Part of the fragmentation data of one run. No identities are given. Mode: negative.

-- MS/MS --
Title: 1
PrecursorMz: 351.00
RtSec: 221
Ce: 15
M/Z | Relative intensity
153.019 | 1000
232.976 | 868
109.029 | 337
173.092 | 101
233.979 | 63
215.105 | 58
151.040 | 48
188.987 | 48
162.024 | 43
154.021 | 43
232.874 | 38
272.954 | 30
274.179 | 28
192.063 | 27

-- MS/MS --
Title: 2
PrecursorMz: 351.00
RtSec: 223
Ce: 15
M/Z | Relative intensity
153.019 | 1000
232.976 | 810
109.029 | 271
154.020 | 120
173.090 | 82
188.989 | 79
233.978 | 58
151.039 | 54
215.102 | 51
232.876 | 47
238.033 | 45
124.003 | 33
254.853 | 32
144.073 | 31

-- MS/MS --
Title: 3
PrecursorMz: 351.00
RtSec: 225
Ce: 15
M/Z | Relative intensity
153.019 | 1000
232.975 | 684
109.030 | 232
215.103 | 169
270.986 | 80
151.024 | 75
251.001 | 54
188.986 | 49
173.092 | 45
168.029 | 43
232.875 | 41
180.066 | 39
271.989 | 36
154.023 | 34

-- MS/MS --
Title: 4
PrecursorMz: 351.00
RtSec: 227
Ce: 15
M/Z | Relative intensity
153.018 | 1000
232.975 | 822
151.026 | 339
109.029 | 234
283.069 | 159
233.977 | 147
173.093 | 127
215.103 | 113
152.919 | 84
232.872 | 73
154.023 | 68
315.907 | 64
120.937 | 63
188.002 | 63

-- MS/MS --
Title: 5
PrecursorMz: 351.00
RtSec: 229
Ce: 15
M/Z | Relative intensity
232.975 | 1000
153.018 | 693
151.026 | 462
283.069 | 293
173.094 | 245
168.032 | 208
180.067 | 187
269.012 | 147
167.033 | 141
215.101 | 126
216.905 | 126
101.025 | 119
227.942 | 117
152.028 | 115

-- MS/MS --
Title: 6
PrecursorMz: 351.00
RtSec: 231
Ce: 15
M/Z | Relative intensity
151.026 | 1000
283.064 | 394
153.020 | 364
124.007 | 298
232.976 | 289
109.028 | 287
168.031 | 223
173.091 | 222
204.066 | 217
179.924 | 215
232.874 | 187
157.013 | 176
317.075 | 173
137.024 | 171

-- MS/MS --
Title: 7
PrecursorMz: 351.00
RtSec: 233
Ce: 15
M/Z | Relative intensity
151.026 | 1000
265.082 | 405
234.046 | 332
283.070 | 332
152.030 | 296
179.081 | 295
105.002 | 292
162.020 | 292
232.975 | 283
221.095 | 255
215.102 | 255
153.018 | 247
101.062 | 243
127.050 | 231

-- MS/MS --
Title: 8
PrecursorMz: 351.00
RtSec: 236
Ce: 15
M/Z | Relative intensity
317.070 | 1000
240.103 | 917
151.026 | 789
175.026 | 685
162.023 | 568
234.042 | 544
152.914 | 537
154.026 | 537
232.038 | 513
273.926 | 505
291.101 | 505
234.003 | 498
218.984 | 436
268.802 | 436

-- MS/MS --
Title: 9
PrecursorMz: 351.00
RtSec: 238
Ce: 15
M/Z | Relative intensity
175.025 | 1000
158.059 | 929
317.095 | 781
146.060 | 745
117.018 | 727
119.048 | 653
180.067 | 588
219.192 | 588
122.047 | 524
242.940 | 515
167.033 | 487
265.081 | 487
151.024 | 478
317.075 | 477

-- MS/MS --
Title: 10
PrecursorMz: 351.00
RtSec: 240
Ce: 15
M/Z | Relative intensity
317.075 | 1000
161.045 | 985
232.875 | 745
119.051 | 602
146.059 | 546
151.024 | 541
283.068 | 464
108.046 | 449
174.056 | 439
113.026 | 424
231.030 | 388
164.839 | 377
216.910 | 365
101.023 | 362

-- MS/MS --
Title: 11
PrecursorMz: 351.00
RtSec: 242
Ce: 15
M/Z | Relative intensity
174.056 | 1000
259.035 | 702
128.037 | 599
190.051 | 592
317.075 | 565
173.094 | 564
161.045 | 522
254.863 | 514
207.974 | 466
114.056 | 438
232.870 | 438
119.048 | 425
317.082 | 413
307.081 | 411

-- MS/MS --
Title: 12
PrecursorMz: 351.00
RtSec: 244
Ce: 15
M/Z | Relative intensity
317.077 | 1000
119.052 | 322
334.105 | 298
119.047 | 246
216.908 | 225
124.007 | 182
232.874 | 169
318.083 | 159
174.052 | 147
136.053 | 139
125.007 | 129
227.925 | 129
113.025 | 119
248.312 | 114

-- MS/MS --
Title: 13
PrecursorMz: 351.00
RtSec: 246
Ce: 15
M/Z | Relative intensity
317.079 | 1000
168.031 | 725
153.018 | 614
291.094 | 599
302.912 | 584
283.066 | 577
126.053 | 562
137.061 | 518
167.045 | 518
254.853 | 503
250.929 | 493
119.047 | 488
232.082 | 481
333.116 | 473

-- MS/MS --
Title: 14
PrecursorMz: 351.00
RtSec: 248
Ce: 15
M/Z | Relative intensity
317.079 | 1000
237.087 | 966
168.032 | 838
152.070 | 623
175.024 | 615
218.864 | 591
265.084 | 591
152.996 | 559
320.993 | 535
306.078 | 519
153.018 | 481
159.063 | 479
295.878 | 479
187.068 | 455

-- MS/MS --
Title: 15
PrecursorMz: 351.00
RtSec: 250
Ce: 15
M/Z | Relative intensity
232.874 | 1000
317.075 | 626
219.079 | 536
202.947 | 446
124.009 | 379
218.994 | 375
153.076 | 365
162.837 | 337
152.073 | 332
220.072 | 318
113.023 | 308
278.975 | 308
121.029 | 303
175.023 | 303

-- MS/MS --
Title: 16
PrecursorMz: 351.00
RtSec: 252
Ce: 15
M/Z | Relative intensity
232.874 | 1000
163.039 | 623
153.076 | 572
308.125 | 522
220.034 | 515
336.920 | 515
124.039 | 500
207.014 | 493
152.072 | 471
201.007 | 449
271.922 | 442
250.918 | 427
169.010 | 398
159.068 | 391

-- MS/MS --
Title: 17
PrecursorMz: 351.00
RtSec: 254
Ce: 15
M/Z | Relative intensity
232.874 | 1000
254.853 | 434
141.001 | 421
308.031 | 362
234.044 | 342
250.919 | 342
304.953 | 322
168.029 | 298
233.011 | 286
187.924 | 281
235.918 | 261
239.075 | 261
189.055 | 241
287.062 | 237

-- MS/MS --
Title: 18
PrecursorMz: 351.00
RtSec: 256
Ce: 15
M/Z | Relative intensity
140.999 | 1000
317.078 | 617
278.977 | 562
250.918 | 535
119.050 | 507
216.908 | 482
153.060 | 460
234.043 | 426
169.030 | 393
277.081 | 371
233.008 | 366
333.115 | 344
191.043 | 338
217.040 | 322

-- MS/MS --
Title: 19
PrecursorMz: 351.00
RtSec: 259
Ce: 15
M/Z | Relative intensity
233.010 | 1000
153.054 | 907
141.000 | 166
186.003 | 161
234.019 | 130
232.871 | 114
152.997 | 93
151.041 | 88
250.921 | 83
138.032 | 77
227.999 | 73
141.068 | 72
282.955 | 71
229.996 | 67

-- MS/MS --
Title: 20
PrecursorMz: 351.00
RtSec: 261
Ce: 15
M/Z | Relative intensity
233.011 | 1000
153.055 | 875
135.044 | 104
138.032 | 83
234.014 | 82
154.058 | 62
232.875 | 41
151.025 | 33
259.186 | 29
185.999 | 23
120.022 | 23
276.980 | 22
141.001 | 21
204.005 | 20

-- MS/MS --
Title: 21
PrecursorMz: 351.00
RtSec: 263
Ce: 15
M/Z | Relative intensity
233.012 | 1000
153.055 | 489
234.015 | 122
138.032 | 75
135.044 | 68
154.058 | 60
123.045 | 39
172.991 | 33
152.034 | 33
148.039 | 31
202.998 | 30
230.014 | 28
137.024 | 22
190.022 | 20

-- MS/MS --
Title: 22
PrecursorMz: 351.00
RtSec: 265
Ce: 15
M/Z | Relative intensity
153.055 | 1000
233.012 | 829
172.991 | 590
148.041 | 510
230.012 | 373
152.033 | 205
138.031 | 201
124.007 | 197
231.991 | 192
151.025 | 172
168.995 | 147
218.886 | 133
231.021 | 132
136.048 | 119

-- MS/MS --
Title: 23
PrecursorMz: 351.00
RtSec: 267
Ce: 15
M/Z | Relative intensity
172.991 | 1000
148.047 | 541
172.994 | 443
233.011 | 434
336.824 | 380
228.951 | 344
148.041 | 280
163.063 | 260
308.907 | 246
120.046 | 238
143.000 | 235
151.028 | 220
231.984 | 203
228.947 | 194

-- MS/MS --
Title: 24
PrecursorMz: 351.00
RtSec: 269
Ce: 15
M/Z | Relative intensity
172.989 | 1000
228.948 | 366
257.117 | 214
140.073 | 171
264.042 | 157
148.043 | 152
171.003 | 129
182.971 | 127
138.029 | 122
151.029 | 120
228.957 | 118
142.050 | 115
162.023 | 113
224.952 | 113

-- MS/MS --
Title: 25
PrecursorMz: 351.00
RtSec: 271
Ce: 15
M/Z | Relative intensity
172.990 | 1000
308.909 | 360
233.010 | 334
254.851 | 292
228.948 | 218
172.996 | 203
175.024 | 158
290.102 | 142
226.020 | 138
153.018 | 125
270.822 | 111
165.067 | 105
294.100 | 103
162.840 | 95

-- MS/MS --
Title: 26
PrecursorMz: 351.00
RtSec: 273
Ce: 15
M/Z | Relative intensity
172.991 | 1000
228.945 | 195
175.024 | 159
177.078 | 114
251.796 | 104
271.928 | 88
270.967 | 72
273.097 | 62
138.030 | 57
234.043 | 57
124.007 | 53
221.841 | 51
315.232 | 48
152.021 | 44

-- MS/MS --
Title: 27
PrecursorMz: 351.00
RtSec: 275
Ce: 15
M/Z | Relative intensity
172.990 | 1000
228.948 | 190
153.020 | 182
113.025 | 155
232.875 | 148
162.022 | 112
176.904 | 107
174.981 | 103
270.937 | 93
173.993 | 87
151.002 | 85
201.921 | 83
233.010 | 83
278.974 | 79

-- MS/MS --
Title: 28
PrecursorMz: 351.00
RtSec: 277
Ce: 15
M/Z | Relative intensity
172.990 | 1000
107.048 | 122
233.015 | 114
238.881 | 111
214.818 | 91
230.011 | 86
228.957 | 84
157.012 | 80
228.946 | 80
189.061 | 79
170.887 | 77
274.142 | 76
210.123 | 73
156.907 | 70

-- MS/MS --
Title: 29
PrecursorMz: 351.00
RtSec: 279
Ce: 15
M/Z | Relative intensity
172.990 | 1000
221.043 | 85
254.859 | 74
127.976 | 68
226.019 | 58
109.027 | 50
332.087 | 46
178.086 | 44
232.873 | 42
173.994 | 36
174.988 | 35
116.927 | 35
187.037 | 35
121.902 | 34

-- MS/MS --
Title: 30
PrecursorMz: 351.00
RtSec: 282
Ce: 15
M/Z | Relative intensity
172.990 | 1000
173.994 | 92
183.034 | 75
193.024 | 60
232.869 | 58
164.984 | 56
208.065 | 53
232.875 | 46
174.077 | 44
228.952 | 42
232.039 | 41
174.985 | 40
231.996 | 40
190.058 | 40

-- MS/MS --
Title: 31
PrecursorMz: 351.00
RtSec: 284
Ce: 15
M/Z | Relative intensity
172.991 | 1000
175.024 | 51
173.994 | 42
115.004 | 40
232.879 | 37
154.016 | 37
216.907 | 36
308.905 | 34
175.028 | 30
153.106 | 30
148.904 | 28
169.087 | 27
174.076 | 24
172.964 | 23

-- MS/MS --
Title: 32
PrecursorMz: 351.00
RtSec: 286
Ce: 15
M/Z | Relative intensity
172.991 | 1000
308.903 | 74
231.081 | 54
163.090 | 54
234.044 | 54
153.032 | 52
250.916 | 48
175.999 | 40
179.879 | 35
306.977 | 34
152.035 | 31
167.947 | 31
233.015 | 31
139.932 | 29

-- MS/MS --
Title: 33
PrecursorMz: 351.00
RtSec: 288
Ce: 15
M/Z | Relative intensity
172.991 | 1000
228.950 | 231
231.078 | 189
153.054 | 174
173.996 | 155
110.024 | 121
231.100 | 115
154.016 | 106
232.872 | 99
152.035 | 90
211.213 | 88
223.041 | 83
174.995 | 82
231.037 | 78

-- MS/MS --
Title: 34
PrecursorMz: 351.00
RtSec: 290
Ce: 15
M/Z | Relative intensity
172.990 | 1000
231.081 | 427
231.030 | 423
232.082 | 209
232.872 | 168
157.014 | 166
265.087 | 162
173.000 | 136
175.025 | 123
163.897 | 121
113.025 | 118
149.048 | 116
154.927 | 116
346.841 | 114

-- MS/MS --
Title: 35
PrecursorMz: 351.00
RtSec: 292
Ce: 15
M/Z | Relative intensity
172.990 | 1000
231.079 | 373
231.033 | 195
259.325 | 134
231.028 | 132
233.011 | 128
232.082 | 125
255.028 | 107
228.946 | 105
154.929 | 99
174.076 | 93
103.002 | 90
157.037 | 88
173.992 | 88

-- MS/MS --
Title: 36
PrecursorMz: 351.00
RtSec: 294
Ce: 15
M/Z | Relative intensity
172.991 | 1000
231.033 | 470
233.011 | 413
228.949 | 272
179.036 | 236
174.078 | 171
324.162 | 158
231.079 | 145
113.025 | 141
253.013 | 130
152.918 | 128
232.035 | 106
187.065 | 99
308.902 | 95

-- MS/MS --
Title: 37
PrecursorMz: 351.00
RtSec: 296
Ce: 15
M/Z | Relative intensity
172.991 | 1000
231.031 | 775
153.055 | 711
233.011 | 639
123.044 | 361
228.947 | 272
152.918 | 151
109.030 | 144
113.022 | 142
124.006 | 142
150.064 | 140
232.871 | 134
174.076 | 132
232.975 | 123

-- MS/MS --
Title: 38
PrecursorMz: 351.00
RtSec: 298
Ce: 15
M/Z | Relative intensity
233.012 | 1000
172.990 | 876
153.054 | 844
123.044 | 391
152.916 | 185
109.028 | 160
231.036 | 160
292.941 | 153
232.037 | 151
235.738 | 125
228.949 | 116
154.057 | 102
233.033 | 98
214.971 | 96

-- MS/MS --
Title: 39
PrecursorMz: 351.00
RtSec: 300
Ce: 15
M/Z | Relative intensity
233.010 | 1000
153.055 | 843
172.990 | 696
123.044 | 375
231.034 | 325
175.022 | 183
282.960 | 103
164.057 | 91
228.946 | 87
120.044 | 73
235.009 | 67
152.915 | 64
285.951 | 62
233.099 | 61

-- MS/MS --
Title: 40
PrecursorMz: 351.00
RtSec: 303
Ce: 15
M/Z | Relative intensity
233.011 | 1000
153.055 | 921
123.045 | 342
172.990 | 267
234.017 | 93
231.032 | 88
164.056 | 62
157.088 | 53
228.945 | 51
154.058 | 50
176.886 | 49
250.919 | 48
126.884 | 47
162.836 | 46

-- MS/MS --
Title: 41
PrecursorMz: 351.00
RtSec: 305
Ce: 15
M/Z | Relative intensity
233.011 | 1000
153.054 | 684
123.043 | 195
172.990 | 187
234.014 | 76
172.995 | 69
154.058 | 66
240.968 | 51
135.062 | 46
228.948 | 46
164.060 | 43
231.030 | 43
123.048 | 43
203.919 | 39

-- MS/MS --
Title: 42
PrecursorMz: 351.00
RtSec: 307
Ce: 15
M/Z | Relative intensity
233.011 | 1000
153.055 | 541
172.990 | 378
123.044 | 252
235.007 | 66
234.019 | 61
234.010 | 40
231.043 | 33
231.032 | 29
211.058 | 25
292.934 | 24
308.907 | 24
174.990 | 23
164.055 | 22

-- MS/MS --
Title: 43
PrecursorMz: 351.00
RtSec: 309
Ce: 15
M/Z | Relative intensity
233.011 | 1000
153.054 | 561
123.045 | 310
172.990 | 151
234.012 | 66
113.037 | 38
235.002 | 25
231.032 | 22
129.054 | 21
153.018 | 19
232.977 | 19
118.966 | 19
235.012 | 17
232.868 | 17

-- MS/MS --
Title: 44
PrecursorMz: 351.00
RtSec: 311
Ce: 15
M/Z | Relative intensity
233.012 | 1000
153.055 | 545
123.044 | 192
172.990 | 128
234.011 | 40
131.086 | 34
113.023 | 28
153.016 | 27
173.996 | 25
231.034 | 22
124.047 | 21
154.058 | 20
250.917 | 19
274.985 | 19

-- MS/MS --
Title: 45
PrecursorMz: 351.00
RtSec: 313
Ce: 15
M/Z | Relative intensity
233.011 | 1000
153.055 | 597
123.044 | 212
172.989 | 63
234.015 | 59
154.060 | 40
124.049 | 36
177.076 | 32
271.078 | 29
185.959 | 29
109.031 | 23
137.028 | 22
231.032 | 21
160.839 | 20

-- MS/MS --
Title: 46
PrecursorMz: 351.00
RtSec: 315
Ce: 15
M/Z | Relative intensity
233.011 | 1000
153.054 | 538
123.044 | 205
231.032 | 87
234.013 | 68
154.058 | 45
281.949 | 38
113.023 | 35
172.989 | 25
160.840 | 24
177.073 | 21
235.006 | 21
232.869 | 21
109.028 | 19

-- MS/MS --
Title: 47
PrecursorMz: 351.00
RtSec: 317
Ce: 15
M/Z | Relative intensity
233.011 | 1000
153.056 | 760
123.045 | 312
234.015 | 88
154.058 | 51
177.075 | 21
124.049 | 20
234.021 | 18
155.060 | 16
237.960 | 15
235.010 | 13
231.032 | 12
118.945 | 11
157.012 | 11

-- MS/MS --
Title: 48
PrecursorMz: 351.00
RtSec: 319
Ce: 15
M/Z | Relative intensity
233.012 | 1000
153.055 | 683
123.045 | 225
234.015 | 89
154.059 | 51
124.048 | 25
160.841 | 24
235.006 | 23
237.959 | 18
231.031 | 15
235.016 | 15
155.059 | 10

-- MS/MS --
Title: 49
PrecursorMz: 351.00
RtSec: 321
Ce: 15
M/Z | Relative intensity
233.012 | 1000
153.055 | 752
123.045 | 249
234.014 | 97
154.057 | 43
113.023 | 31
235.007 | 27
160.842 | 25
232.873 | 14
240.967 | 14
235.018 | 10

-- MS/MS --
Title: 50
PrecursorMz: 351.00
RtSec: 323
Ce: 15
M/Z | Relative intensity
233.012 | 1000
153.055 | 635
123.045 | 267
234.015 | 90
154.058 | 51
235.007 | 25
153.019 | 17
160.842 | 12
151.037 | 11

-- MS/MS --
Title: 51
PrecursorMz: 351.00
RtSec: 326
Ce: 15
M/Z | Relative intensity
233.012 | 1000
153.055 | 635
123.045 | 212
234.016 | 68
154.058 | 47
124.048 | 18
155.062 | 16
235.008 | 15
325.143 | 11

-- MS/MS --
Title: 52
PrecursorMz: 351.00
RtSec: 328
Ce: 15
M/Z | Relative intensity
233.012 | 1000
153.055 | 551
123.045 | 185
234.015 | 89
154.058 | 36
124.049 | 28
272.994 | 16
232.974 | 15
232.874 | 13
175.080 | 13
155.057 | 12
188.113 | 11
235.008 | 11

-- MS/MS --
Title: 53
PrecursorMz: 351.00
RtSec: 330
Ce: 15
M/Z | Relative intensity
233.011 | 1000
153.056 | 405
123.044 | 106
234.014 | 46
232.975 | 42
268.974 | 40
153.021 | 34
228.937 | 30
132.006 | 29
250.922 | 27
229.989 | 25
145.098 | 23
179.017 | 23
149.057 | 23

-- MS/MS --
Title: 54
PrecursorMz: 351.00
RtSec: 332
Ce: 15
M/Z | Relative intensity
233.012 | 1000
152.034 | 800
231.991 | 608
108.046 | 428
153.055 | 410
109.029 | 381
233.007 | 362
153.021 | 255
123.044 | 235
232.875 | 132
149.064 | 131
273.913 | 131
224.988 | 129
232.974 | 129

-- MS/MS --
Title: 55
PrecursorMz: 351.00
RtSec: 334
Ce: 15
M/Z | Relative intensity
152.035 | 1000
231.991 | 681
153.021 | 197
233.012 | 177
108.044 | 164
153.055 | 128
232.992 | 121
186.970 | 115
186.001 | 103
246.991 | 97
233.988 | 87
232.976 | 86
160.842 | 78
151.038 | 77

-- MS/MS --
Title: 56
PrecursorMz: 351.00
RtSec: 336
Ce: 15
M/Z | Relative intensity
231.992 | 1000
152.034 | 602
233.012 | 439
153.055 | 347
151.040 | 276
153.018 | 273
142.051 | 199
268.975 | 190
297.989 | 171
186.974 | 153
142.996 | 144
284.950 | 142
141.003 | 122
153.024 | 111

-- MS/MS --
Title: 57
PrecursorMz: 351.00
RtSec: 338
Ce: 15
M/Z | Relative intensity
141.002 | 1000
220.956 | 213
137.061 | 210
233.011 | 195
231.991 | 161
217.017 | 149
151.040 | 141
109.029 | 139
351.004 | 129
153.018 | 122
152.036 | 120
142.005 | 102
153.056 | 91
186.971 | 90

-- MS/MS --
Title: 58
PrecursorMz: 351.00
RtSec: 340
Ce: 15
M/Z | Relative intensity
141.001 | 1000
217.017 | 404
212.002 | 330
137.061 | 302
220.957 | 261
222.953 | 113
142.004 | 95
142.996 | 86
233.007 | 75
109.031 | 74
153.054 | 72
184.004 | 72
209.117 | 65
190.154 | 64

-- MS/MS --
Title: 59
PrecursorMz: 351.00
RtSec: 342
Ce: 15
M/Z | Relative intensity
212.002 | 1000
141.001 | 578
211.020 | 160
158.934 | 155
153.020 | 150
178.073 | 132
233.012 | 131
217.019 | 112
162.019 | 110
217.014 | 102
142.006 | 98
153.052 | 93
142.000 | 90
204.054 | 85

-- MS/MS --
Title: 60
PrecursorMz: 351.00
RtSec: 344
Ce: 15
M/Z | Relative intensity
212.002 | 1000
141.001 | 249
158.934 | 191
178.073 | 108
217.019 | 83
218.940 | 59
222.897 | 58
265.990 | 56
278.977 | 51
117.930 | 49
229.132 | 49
213.007 | 44
233.014 | 44
276.983 | 44

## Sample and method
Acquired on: Waters SYNAPT G2-S
